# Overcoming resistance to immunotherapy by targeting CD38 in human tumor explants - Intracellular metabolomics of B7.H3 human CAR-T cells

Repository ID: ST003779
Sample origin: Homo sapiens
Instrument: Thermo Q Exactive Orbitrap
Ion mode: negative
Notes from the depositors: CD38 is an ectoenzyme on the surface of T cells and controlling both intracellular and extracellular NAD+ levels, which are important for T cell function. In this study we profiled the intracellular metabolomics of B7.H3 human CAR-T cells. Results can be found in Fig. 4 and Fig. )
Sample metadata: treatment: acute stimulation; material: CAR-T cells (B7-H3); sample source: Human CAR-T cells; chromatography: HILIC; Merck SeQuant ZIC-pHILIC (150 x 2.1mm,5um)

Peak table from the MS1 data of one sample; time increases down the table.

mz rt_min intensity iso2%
470.900 12.12 6.0e5 16
262.953 12.12 3.8e5 -
469.904 12.12 3.1e5 -
548.877 12.12 1.8e5 -
244.929 12.12 1.8e5 -
199.953 12.13 2.8e5 -
185.009 12.13 1.6e5 -
390.036 12.13 1.5e5 -
96.977 12.15 7.4e5 -
442.017 12.15 5.6e5 -
203.019 12.15 1.5e5 -
204.999 12.17 6.9e5 -
208.937 12.17 3.6e5 -
340.930 12.17 3.1e5 -
351.037 12.17 2.5e5 -
272.041 12.19 1.1e6 -
390.981 12.19 1.1e6 -
293.051 12.19 9.8e5 -
118.942 12.19 6.7e5 -
389.985 12.19 3.1e5 -
231.014 12.19 2.7e5 -
218.944 12.19 2.2e5 -
158.934 12.19 1.8e5 -
217.035 12.21 1.1e6 -
252.914 12.21 5.2e5 -
99.009 12.21 4.8e5 -
216.909 12.21 4.7e5 -
138.970 12.21 3.8e5 -
174.937 12.21 2.4e5 -
98.956 12.21 2.0e5 -
194.927 12.21 1.9e5 -
203.056 12.21 1.6e5 -
275.040 12.23 3.9e5 -
140.983 12.23 3.9e5 -
191.010 12.23 2.4e5 -
270.925 12.23 2.2e5 -
348.903 12.23 1.6e5 -
449.951 12.25 2.3e5 -
241.964 12.25 1.7e5 -
338.988 12.27 1.3e6 -
450.948 12.27 9.9e5 9
95.980 12.27 9.8e5 -
233.030 12.27 5.7e5 -
85.029 12.27 3.3e5 -
123.902 12.27 2.4e5 -
481.977 12.29 7.2e5 -
191.030 12.29 3.1e5 -
360.970 12.29 2.1e5 -
191.033 12.29 1.6e5 -
87.009 12.31 8.2e5 -
115.003 12.33 3.1e5 -
503.944 12.33 1.5e5 -
251.469 12.35 2.1e5 -
87.009 12.37 7.4e5 -
170.993 12.37 5.1e5 -
387.057 12.37 5.0e5 -
191.028 12.37 3.4e5 -
318.046 12.37 2.0e5 -
207.014 12.39 6.7e5 -
216.981 12.39 3.8e5 -
309.046 12.39 1.5e5 -
116.983 12.41 1.1e6 -
127.003 12.41 5.9e5 -
310.988 12.41 4.4e5 -
161.009 12.41 3.1e5 -
205.035 12.41 1.9e5 -
280.977 12.43 3.5e5 -
388.965 12.43 3.4e5 -
177.004 12.45 8.1e5 -
163.025 12.45 6.4e5 -
604.070 12.45 1.8e5 -
358.955 12.47 3.3e5 -
215.019 12.47 2.0e5 -
361.052 12.47 1.5e5 -
365.036 12.49 6.1e5 -
241.035 12.49 1.5e5 -
277.056 12.51 6.6e5 -
335.062 12.51 4.1e5 -
453.088 12.51 2.9e5 -
257.924 12.51 2.6e5 -
360.068 12.51 2.0e5 -
277.020 12.51 1.6e5 -
381.048 12.53 5.7e5 -
337.041 12.53 4.8e5 -
145.014 12.53 4.6e5 -
169.014 12.53 2.9e5 -
131.082 12.53 2.6e5 -
181.014 12.53 2.6e5 -
391.051 12.53 2.4e5 -
199.024 12.53 2.1e5 -
247.045 12.53 1.8e5 -
229.035 12.53 1.5e5 -
307.030 12.57 2.1e5 -
468.958 12.57 2.0e5 -
382.062 12.59 2.7e5 -
363.037 12.59 2.5e5 -
201.040 12.59 2.1e5 -
206.030 12.59 1.9e5 -
142.998 12.61 2.9e5 -
197.009 12.61 1.9e5 -
